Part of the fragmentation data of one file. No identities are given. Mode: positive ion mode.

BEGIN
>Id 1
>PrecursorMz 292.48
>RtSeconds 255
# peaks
117.97, 999 | 174.99, 453 | 204.93, 52 | 245.07, 38 | 246.01, 51 | 246.96, 37 | 273.00, 101 | 273.96, 170 |
274.98, 266 | 282.83, 59
END

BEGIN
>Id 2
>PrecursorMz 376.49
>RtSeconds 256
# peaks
129.07, 203 | 129.92, 126 | 147.04, 237 | 228.01, 259 | 228.95, 166 | 243.00, 446 | 243.95, 211 | 245.00, 117 |
246.99, 185 | 257.98, 201 | 260.06, 371 | 262.04, 148 | 270.18, 115 | 340.16, 126 | 357.11, 999 | 358.06, 811 |
359.07, 542 | 366.24, 125
END

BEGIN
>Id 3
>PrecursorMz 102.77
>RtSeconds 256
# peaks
55.92, 748 | 57.05, 64 | 74.12, 227 | 83.97, 999 | 85.00, 122 | 87.97, 41
END

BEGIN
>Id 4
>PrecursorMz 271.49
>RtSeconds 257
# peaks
156.99, 37 | 158.03, 48 | 174.99, 59 | 200.99, 63 | 210.12, 63 | 211.02, 407 | 212.03, 97 | 212.97, 63 |
224.92, 291 | 228.03, 152 | 252.04, 190 | 253.04, 999 | 254.02, 469 | 255.01, 166
END

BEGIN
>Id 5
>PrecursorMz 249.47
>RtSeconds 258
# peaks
129.00, 51 | 130.00, 46 | 148.06, 66 | 150.00, 94 | 179.06, 39 | 188.94, 999 | 189.89, 44 | 202.93, 105 |
204.07, 58 | 205.03, 31 | 206.06, 33 | 213.03, 60 | 218.99, 61 | 220.99, 106 | 230.05, 61 | 230.95, 849 |
231.95, 126 | 239.83, 47
END

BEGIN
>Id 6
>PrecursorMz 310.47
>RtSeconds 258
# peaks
128.97, 360 | 166.08, 46 | 196.96, 67 | 213.05, 50 | 220.90, 45 | 264.11, 61 | 265.01, 66 | 266.95, 37 |
273.02, 42 | 274.03, 48 | 275.07, 45 | 281.98, 65 | 291.10, 352 | 292.01, 999 | 292.99, 293 | 294.11, 45 |
300.47, 152 | 301.19, 74
END

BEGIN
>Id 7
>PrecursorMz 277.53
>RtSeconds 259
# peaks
129.17, 58 | 147.90, 42 | 157.13, 31 | 175.11, 65 | 202.89, 33 | 231.01, 132 | 231.97, 157 | 232.98, 57 |
241.04, 48 | 246.50, 30 | 249.05, 69 | 258.07, 202 | 259.00, 999 | 260.01, 290 | 267.52, 52
END

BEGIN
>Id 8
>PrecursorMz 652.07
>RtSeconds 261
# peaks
308.97, 160 | 310.10, 132 | 325.05, 124 | 486.17, 140 | 499.94, 105 | 504.08, 138 | 509.07, 115 | 520.09, 185 |
521.98, 212 | 535.11, 128 | 537.22, 135 | 615.10, 116 | 632.26, 487 | 633.23, 893 | 634.19, 999 | 635.21, 341 |
641.50, 138 | 642.36, 120
END

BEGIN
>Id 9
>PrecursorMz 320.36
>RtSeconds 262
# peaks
128.94, 47 | 203.97, 252 | 204.94, 86 | 205.92, 112 | 214.96, 51 | 228.97, 134 | 229.93, 53 | 259.99, 49 |
260.99, 136 | 272.96, 72 | 273.99, 77 | 275.03, 70 | 283.01, 61 | 301.04, 999 | 302.00, 614 | 303.01, 352 |
304.10, 74 | 310.66, 62
END

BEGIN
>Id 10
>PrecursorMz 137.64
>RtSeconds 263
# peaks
57.06, 97 | 70.18, 51 | 72.04, 282 | 73.05, 38 | 79.85, 33 | 81.03, 979 | 81.96, 50 | 93.04, 98 |
93.93, 755 | 94.94, 819 | 95.94, 56 | 108.93, 554 | 110.08, 260 | 113.51, 151 | 118.89, 676 | 119.96, 999 |
121.04, 320 | 128.31, 55
END

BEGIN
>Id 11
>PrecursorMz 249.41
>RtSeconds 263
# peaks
120.03, 37 | 128.98, 67 | 148.01, 111 | 149.92, 106 | 188.94, 999 | 189.96, 35 | 202.08, 40 | 203.06, 137 |
203.98, 53 | 212.94, 42 | 218.98, 47 | 220.98, 91 | 229.99, 294 | 230.94, 660 | 232.05, 144 | 239.79, 66
END

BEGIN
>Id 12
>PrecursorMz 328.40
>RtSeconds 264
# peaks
115.97, 111 | 165.99, 41 | 166.88, 158 | 172.89, 43 | 184.94, 41 | 197.03, 69 | 210.98, 72 | 212.93, 133 |
215.02, 58 | 216.95, 41 | 238.72, 46 | 240.03, 54 | 283.01, 50 | 309.11, 122 | 310.04, 999 | 311.05, 237 |
318.93, 66 | 319.66, 49
END

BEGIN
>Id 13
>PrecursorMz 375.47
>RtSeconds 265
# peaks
128.97, 243 | 132.08, 162 | 146.94, 293 | 175.09, 127 | 204.03, 131 | 226.97, 384 | 228.00, 214 | 242.04, 149 |
243.01, 390 | 244.01, 154 | 246.03, 355 | 257.93, 133 | 260.00, 176 | 285.09, 118 | 356.04, 445 | 357.12, 999 |
358.06, 503 | 359.14, 125
END

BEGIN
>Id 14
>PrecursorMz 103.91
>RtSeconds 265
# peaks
55.94, 256 | 57.97, 308 | 59.99, 999 | 84.92, 46 | 85.97, 289 | 86.94, 817
END

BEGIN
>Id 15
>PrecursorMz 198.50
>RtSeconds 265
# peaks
84.04, 36 | 86.07, 50 | 105.05, 46 | 108.96, 117 | 136.99, 48 | 137.91, 196 | 139.03, 35 | 151.89, 203 |
152.96, 258 | 153.96, 94 | 154.94, 297 | 156.07, 55 | 162.90, 176 | 169.96, 138 | 171.01, 52 | 179.94, 822 |
180.95, 999 | 181.95, 69
END

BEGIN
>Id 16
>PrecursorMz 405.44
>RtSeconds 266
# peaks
136.03, 39 | 224.93, 65 | 276.05, 33 | 288.11, 999 | 289.06, 53 | 386.07, 147 | 387.08, 204 | 388.08, 79 |
396.62, 32
END

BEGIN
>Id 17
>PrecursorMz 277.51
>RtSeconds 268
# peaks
129.08, 34 | 130.10, 34 | 147.84, 35 | 157.00, 31 | 216.87, 41 | 230.93, 89 | 231.97, 110 | 232.98, 31 |
234.02, 44 | 241.09, 32 | 249.01, 56 | 258.01, 164 | 259.00, 999 | 260.12, 281 | 267.50, 47
END

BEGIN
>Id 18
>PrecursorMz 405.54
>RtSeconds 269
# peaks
224.92, 90 | 258.01, 31 | 288.11, 999 | 289.16, 87 | 386.10, 94 | 387.04, 205 | 388.06, 107
END

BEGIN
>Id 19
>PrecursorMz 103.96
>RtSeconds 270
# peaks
55.96, 268 | 57.99, 358 | 59.99, 999 | 85.00, 42 | 85.96, 384 | 86.92, 848
END

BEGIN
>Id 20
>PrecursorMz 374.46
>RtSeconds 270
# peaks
128.99, 402 | 129.94, 189 | 131.96, 186 | 147.01, 456 | 204.01, 181 | 227.11, 421 | 227.99, 255 | 242.07, 721 |
243.03, 521 | 245.98, 430 | 256.08, 452 | 260.03, 345 | 274.05, 242 | 355.09, 570 | 356.06, 779 | 357.08, 999 |
358.07, 295 | 364.62, 284
END

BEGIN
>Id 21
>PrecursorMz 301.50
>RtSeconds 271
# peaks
131.98, 272 | 133.11, 160 | 169.00, 153 | 186.06, 138 | 187.94, 163 | 202.96, 135 | 203.94, 138 | 204.99, 312 |
211.00, 133 | 212.99, 129 | 255.01, 199 | 272.99, 195 | 282.02, 211 | 283.02, 907 | 284.01, 999 | 284.97, 872 |
291.69, 203 | 292.45, 276
END

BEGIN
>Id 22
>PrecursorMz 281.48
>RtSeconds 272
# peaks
104.03, 184 | 105.00, 118 | 119.93, 284 | 135.97, 299 | 150.93, 206 | 181.97, 505 | 200.03, 107 | 220.91, 313 |
221.88, 137 | 234.98, 360 | 236.01, 313 | 262.03, 341 | 262.98, 999 | 263.98, 344 | 265.01, 269 | 271.05, 138 |
271.80, 418 | 272.82, 117
END

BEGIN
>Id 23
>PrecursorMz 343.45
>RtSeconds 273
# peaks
117.95, 150 | 162.84, 205 | 196.91, 104 | 211.01, 366 | 212.05, 161 | 226.09, 109 | 227.06, 139 | 228.06, 259 |
229.03, 228 | 232.94, 120 | 254.00, 129 | 272.03, 130 | 298.01, 124 | 324.08, 439 | 325.02, 999 | 326.05, 842 |
327.11, 137 | 334.01, 341
END

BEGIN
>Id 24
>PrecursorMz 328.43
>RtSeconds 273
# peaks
156.00, 123 | 166.94, 461 | 172.96, 192 | 184.94, 155 | 211.05, 143 | 215.02, 138 | 216.97, 255 | 229.12, 130 |
230.14, 127 | 282.03, 167 | 282.97, 202 | 284.12, 154 | 309.04, 659 | 310.03, 999 | 310.99, 535 | 318.04, 121 |
318.61, 200 | 319.81, 119
END

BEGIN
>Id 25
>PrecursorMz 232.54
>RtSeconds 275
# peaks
72.00, 116 | 74.00, 42 | 85.99, 191 | 86.98, 40 | 131.96, 65 | 132.95, 44 | 156.99, 43 | 186.04, 47 |
187.04, 155 | 214.00, 186 | 214.99, 999 | 215.98, 55
END

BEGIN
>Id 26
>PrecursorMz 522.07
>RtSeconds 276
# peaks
178.90, 248 | 179.96, 253 | 279.07, 129 | 350.12, 114 | 357.11, 130 | 375.05, 141 | 390.01, 238 | 390.97, 158 |
392.00, 112 | 404.11, 229 | 485.24, 179 | 486.11, 216 | 486.74, 347 | 503.11, 758 | 504.14, 999 | 505.07, 290 |
511.60, 135 | 512.45, 325
END

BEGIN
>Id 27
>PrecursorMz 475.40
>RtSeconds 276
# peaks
229.03, 112 | 246.09, 147 | 246.95, 133 | 261.05, 170 | 262.01, 163 | 263.05, 186 | 343.05, 308 | 344.06, 120 |
357.03, 140 | 358.08, 136 | 361.08, 114 | 439.20, 147 | 456.05, 897 | 456.67, 116 | 457.23, 999 | 458.18, 461 |
459.37, 145 | 466.40, 188
END

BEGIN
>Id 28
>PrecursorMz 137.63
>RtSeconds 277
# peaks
57.06, 117 | 67.00, 36 | 70.17, 89 | 72.04, 300 | 80.95, 690 | 81.85, 44 | 93.01, 33 | 93.97, 498 |
94.95, 478 | 95.98, 69 | 108.00, 44 | 108.94, 397 | 110.05, 210 | 113.65, 34 | 118.99, 495 | 119.93, 999 |
120.98, 299 | 129.39, 92
END

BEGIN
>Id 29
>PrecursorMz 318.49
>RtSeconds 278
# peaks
128.98, 281 | 129.97, 116 | 146.99, 293 | 147.95, 186 | 157.96, 113 | 186.00, 90 | 203.98, 265 | 204.98, 595 |
213.01, 145 | 228.04, 176 | 228.97, 442 | 271.97, 161 | 282.04, 113 | 298.97, 222 | 300.02, 999 | 301.00, 675 |
302.02, 97 | 308.42, 131
END

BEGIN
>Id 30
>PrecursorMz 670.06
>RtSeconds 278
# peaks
324.82, 959 | 328.07, 210 | 347.01, 248 | 508.99, 999 | 523.07, 147 | 539.16, 149 | 540.13, 162 | 551.14, 140 |
553.23, 209 | 555.16, 175 | 625.22, 193 | 626.20, 164 | 634.22, 175 | 650.22, 460 | 651.27, 918 | 652.21, 847 |
653.18, 410 | 659.91, 169
END

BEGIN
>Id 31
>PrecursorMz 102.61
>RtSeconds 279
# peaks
56.06, 297 | 73.95, 156 | 83.94, 999 | 85.07, 161
END

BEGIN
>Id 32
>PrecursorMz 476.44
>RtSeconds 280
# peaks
215.05, 92 | 246.97, 142 | 248.10, 88 | 261.05, 91 | 262.97, 201 | 329.08, 103 | 343.98, 162 | 345.03, 103 |
358.08, 104 | 359.13, 284 | 361.12, 90 | 431.03, 97 | 440.15, 122 | 457.09, 763 | 458.12, 999 | 459.11, 365 |
466.55, 133 | 467.29, 158
END

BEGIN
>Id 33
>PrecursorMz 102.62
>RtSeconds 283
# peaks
55.99, 605 | 73.90, 359 | 83.90, 999 | 85.07, 121 | 87.92, 33
END

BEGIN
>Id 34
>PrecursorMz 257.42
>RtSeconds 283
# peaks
103.98, 635 | 128.97, 93 | 139.96, 999 | 166.92, 30 | 195.94, 31 | 196.97, 142 | 198.03, 33 | 210.18, 31 |
211.01, 57 | 211.95, 44 | 212.99, 73 | 214.02, 157 | 222.05, 126 | 229.06, 41 | 237.96, 95 | 238.99, 672 |
240.01, 459 | 240.99, 124
END

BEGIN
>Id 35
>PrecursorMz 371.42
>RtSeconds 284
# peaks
117.98, 214 | 129.00, 57 | 147.01, 96 | 189.92, 49 | 215.01, 54 | 238.96, 45 | 240.03, 142 | 254.06, 999 |
255.03, 106 | 281.01, 102 | 326.16, 64 | 352.12, 270 | 353.01, 156 | 354.08, 155 | 354.98, 191 | 361.26, 119 |
362.18, 66 | 362.74, 46
END

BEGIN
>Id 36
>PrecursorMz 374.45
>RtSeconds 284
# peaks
129.04, 587 | 147.10, 475 | 175.03, 219 | 226.98, 237 | 228.06, 201 | 242.03, 721 | 243.03, 339 | 245.09, 221 |
246.08, 294 | 256.12, 527 | 260.07, 271 | 274.06, 289 | 339.08, 191 | 355.10, 679 | 356.13, 741 | 357.09, 999 |
358.10, 298 | 364.28, 195
END

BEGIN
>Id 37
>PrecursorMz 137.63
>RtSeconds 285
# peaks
57.05, 48 | 70.03, 100 | 72.06, 174 | 80.99, 639 | 92.92, 73 | 94.02, 540 | 95.05, 659 | 96.07, 48 |
108.95, 330 | 109.94, 232 | 113.79, 113 | 114.64, 69 | 118.88, 525 | 119.91, 999 | 120.98, 180 | 121.94, 41 |
126.27, 42
END

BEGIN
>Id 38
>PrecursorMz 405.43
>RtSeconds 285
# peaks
135.99, 47 | 224.90, 50 | 275.93, 44 | 287.11, 32 | 288.10, 999 | 289.12, 90 | 386.10, 128 | 387.12, 227 |
388.13, 130 | 395.81, 31 | 396.85, 41
END

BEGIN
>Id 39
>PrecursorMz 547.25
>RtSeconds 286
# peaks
187.98, 400 | 204.98, 999 | 304.09, 45 | 364.99, 174 | 366.02, 263 | 366.94, 161 | 399.07, 69 | 400.03, 59 |
414.95, 70 | 416.06, 49 | 418.09, 49 | 511.16, 54 | 528.22, 365 | 529.16, 331 | 530.17, 121 | 531.20, 42 |
537.01, 80 | 537.85, 92
END

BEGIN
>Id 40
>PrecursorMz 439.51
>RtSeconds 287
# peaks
210.94, 97 | 229.03, 233 | 230.03, 123 | 259.00, 217 | 308.08, 104 | 310.04, 70 | 322.09, 436 | 323.21, 73 |
325.09, 77 | 326.12, 175 | 327.05, 100 | 380.21, 999 | 381.26, 339 | 420.12, 191 | 421.14, 436 | 422.15, 247 |
423.09, 87 | 430.55, 102
END

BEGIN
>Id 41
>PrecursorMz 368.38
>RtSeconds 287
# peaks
131.97, 665 | 155.88, 136 | 187.97, 164 | 202.93, 308 | 203.97, 221 | 204.90, 415 | 237.00, 167 | 255.00, 145 |
268.04, 131 | 304.98, 121 | 306.99, 448 | 323.02, 120 | 324.06, 120 | 324.97, 116 | 349.04, 999 | 350.13, 811 |
351.06, 367 | 358.22, 120
END

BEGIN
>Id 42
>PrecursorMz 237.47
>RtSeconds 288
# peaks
109.96, 88 | 117.97, 84 | 119.97, 95 | 145.97, 214 | 165.97, 999 | 166.92, 132 | 190.90, 308 | 191.95, 100 |
192.99, 84 | 201.04, 249 | 208.07, 121 | 209.00, 302 | 218.07, 162 | 219.00, 618 | 219.99, 395 | 227.45, 200 |
228.06, 78 | 228.60, 265
END

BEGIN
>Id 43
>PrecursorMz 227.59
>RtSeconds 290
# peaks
95.89, 63 | 105.10, 31 | 115.95, 35 | 128.92, 35 | 155.93, 37 | 168.00, 34 | 168.97, 116 | 181.08, 63 |
181.94, 62 | 198.98, 37 | 208.94, 623 | 209.96, 936 | 211.02, 999
END

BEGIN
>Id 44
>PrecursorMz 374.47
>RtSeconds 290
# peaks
129.01, 538 | 130.01, 194 | 147.03, 450 | 226.98, 356 | 227.96, 185 | 242.09, 820 | 243.02, 311 | 245.09, 272 |
246.07, 333 | 256.08, 525 | 260.09, 270 | 274.13, 321 | 338.17, 202 | 355.06, 704 | 356.07, 956 | 357.06, 999 |
358.11, 293 | 364.54, 273
END

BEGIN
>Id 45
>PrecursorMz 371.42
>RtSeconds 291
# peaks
118.05, 195 | 129.99, 66 | 146.98, 163 | 215.11, 59 | 237.07, 53 | 239.08, 83 | 240.07, 105 | 250.95, 64 |
254.03, 999 | 255.14, 53 | 280.98, 85 | 326.03, 123 | 352.04, 281 | 353.03, 275 | 354.06, 233 | 355.00, 159 |
361.27, 139 | 362.45, 80
END

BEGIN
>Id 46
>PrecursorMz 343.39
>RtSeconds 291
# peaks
117.97, 403 | 162.91, 213 | 210.97, 470 | 211.93, 231 | 212.94, 146 | 226.98, 230 | 228.12, 303 | 229.02, 316 |
232.82, 164 | 240.10, 162 | 272.09, 143 | 324.04, 741 | 325.03, 999 | 326.00, 786 | 327.05, 150 | 333.21, 153 |
334.20, 252 | 334.90, 148
END

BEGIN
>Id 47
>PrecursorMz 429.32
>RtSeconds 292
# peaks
202.97, 999 | 214.99, 131 | 217.00, 151 | 229.01, 245 | 244.01, 121 | 245.15, 92 | 249.02, 367 | 283.02, 85 |
296.93, 76 | 298.00, 96 | 298.94, 104 | 314.01, 81 | 385.10, 96 | 410.09, 387 | 411.07, 608 | 412.10, 364 |
413.09, 78 | 420.37, 150
END

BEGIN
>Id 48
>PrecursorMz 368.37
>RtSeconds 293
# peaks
131.95, 464 | 155.87, 101 | 174.02, 145 | 188.01, 128 | 202.93, 229 | 203.95, 85 | 204.93, 323 | 237.09, 100 |
250.97, 118 | 254.00, 102 | 307.01, 442 | 324.17, 92 | 349.01, 999 | 350.07, 567 | 351.06, 307 | 352.12, 80 |
358.11, 220 | 358.88, 113
END

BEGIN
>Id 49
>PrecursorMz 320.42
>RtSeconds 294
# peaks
203.95, 293 | 205.02, 87 | 205.92, 98 | 228.94, 148 | 229.98, 76 | 260.05, 59 | 261.01, 157 | 273.03, 106 |
274.04, 81 | 275.03, 64 | 276.03, 49 | 283.02, 60 | 301.01, 999 | 302.04, 628 | 303.05, 451 | 304.01, 48 |
310.33, 95 | 311.26, 73
END

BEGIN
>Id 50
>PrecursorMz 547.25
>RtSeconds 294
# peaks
187.92, 423 | 204.93, 999 | 365.05, 136 | 366.04, 246 | 367.02, 166 | 398.95, 58 | 399.96, 63 | 415.04, 84 |
417.08, 49 | 429.00, 63 | 430.07, 49 | 432.15, 49 | 502.19, 57 | 510.98, 65 | 528.10, 336 | 529.13, 386 |
530.14, 166 | 537.20, 49
END

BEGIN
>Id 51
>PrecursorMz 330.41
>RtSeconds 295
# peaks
129.04, 103 | 135.90, 999 | 166.91, 403 | 175.11, 138 | 184.88, 113 | 196.97, 172 | 199.01, 82 | 211.07, 107 |
212.02, 88 | 213.96, 120 | 216.97, 138 | 240.05, 124 | 258.02, 89 | 285.11, 93 | 311.06, 724 | 312.05, 800 |
313.06, 264 | 320.41, 242
END

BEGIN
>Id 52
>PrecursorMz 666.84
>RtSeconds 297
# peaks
324.00, 177 | 428.98, 153 | 486.10, 209 | 527.09, 377 | 534.16, 191 | 536.09, 165 | 548.17, 146 | 549.11, 157 |
550.12, 166 | 551.33, 170 | 552.25, 155 | 622.16, 150 | 623.20, 136 | 630.17, 131 | 647.23, 896 | 648.16, 999 |
649.13, 750 | 650.15, 256
END

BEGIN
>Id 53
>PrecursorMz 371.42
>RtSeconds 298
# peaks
118.09, 222 | 147.01, 156 | 190.05, 66 | 191.82, 63 | 239.03, 92 | 240.08, 152 | 241.04, 72 | 254.02, 999 |
255.02, 208 | 280.93, 103 | 325.14, 50 | 326.01, 93 | 352.07, 302 | 353.02, 228 | 354.05, 245 | 355.03, 219 |
361.33, 154 | 362.15, 95
END

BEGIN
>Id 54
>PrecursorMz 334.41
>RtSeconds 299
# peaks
128.96, 422 | 130.05, 109 | 147.01, 190 | 200.97, 82 | 205.07, 91 | 215.96, 126 | 227.98, 107 | 243.02, 82 |
244.04, 117 | 288.13, 84 | 289.04, 122 | 298.00, 91 | 315.05, 999 | 316.01, 679 | 316.99, 421 | 324.13, 170 |
324.69, 121 | 325.50, 119
END

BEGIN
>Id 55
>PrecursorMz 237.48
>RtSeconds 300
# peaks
109.96, 92 | 119.96, 92 | 122.94, 67 | 138.00, 71 | 145.97, 159 | 162.98, 97 | 165.95, 999 | 166.94, 104 |
190.99, 209 | 192.02, 96 | 201.08, 102 | 208.01, 121 | 209.00, 280 | 218.07, 139 | 218.98, 440 | 219.96, 383 |
227.59, 173 | 228.49, 260
END

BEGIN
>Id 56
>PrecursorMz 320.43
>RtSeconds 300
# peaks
155.06, 44 | 204.01, 303 | 204.93, 78 | 205.96, 112 | 229.06, 160 | 230.03, 73 | 260.01, 68 | 261.04, 170 |
273.17, 72 | 274.10, 51 | 275.02, 52 | 276.19, 43 | 284.00, 54 | 301.08, 999 | 302.01, 585 | 303.05, 377 |
304.05, 61 | 310.87, 88
END

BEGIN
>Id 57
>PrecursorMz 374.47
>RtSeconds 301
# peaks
128.97, 579 | 129.96, 149 | 147.00, 393 | 174.96, 184 | 226.94, 247 | 228.05, 178 | 242.02, 847 | 243.02, 281 |
244.99, 190 | 245.99, 297 | 256.09, 561 | 260.11, 278 | 274.07, 293 | 355.08, 717 | 356.07, 693 | 357.12, 999 |
358.24, 343 | 364.21, 180
END

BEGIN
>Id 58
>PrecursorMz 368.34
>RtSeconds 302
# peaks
131.97, 160 | 155.94, 162 | 173.90, 92 | 187.95, 93 | 202.93, 239 | 204.02, 121 | 204.95, 314 | 255.03, 117 |
268.06, 98 | 307.00, 291 | 321.18, 97 | 324.13, 109 | 349.01, 999 | 350.02, 462 | 351.02, 396 | 352.00, 88 |
358.36, 123 | 359.67, 79
END

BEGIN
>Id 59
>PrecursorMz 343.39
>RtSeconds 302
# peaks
117.94, 185 | 162.83, 249 | 210.98, 358 | 211.97, 137 | 226.96, 155 | 228.04, 139 | 229.00, 208 | 232.90, 165 |
254.05, 223 | 272.10, 112 | 297.11, 121 | 298.01, 137 | 324.05, 464 | 325.11, 999 | 326.07, 789 | 327.01, 134 |
333.94, 401 | 334.77, 210
END

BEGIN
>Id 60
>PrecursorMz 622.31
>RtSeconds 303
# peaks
270.90, 102 | 279.02, 86 | 280.10, 144 | 324.85, 999 | 442.11, 64 | 460.11, 62 | 486.53, 158 | 491.06, 68 |
493.12, 67 | 494.15, 88 | 507.99, 91 | 579.19, 62 | 600.04, 74 | 603.19, 403 | 604.16, 498 | 605.15, 308 |
611.98, 132 | 612.94, 64
END

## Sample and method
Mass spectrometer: LTQ FT
Preparation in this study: Direct infusion of bacterial extracts or nanoDESI-MS/MS sampling from agar cultures on LTQ FT instrument.
Method: nanoDESI-MS/MS direct sampling
Run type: medium control
Medium: ISP2 agar
Study: Molecular networking as a dereplication strategy -Figure 4
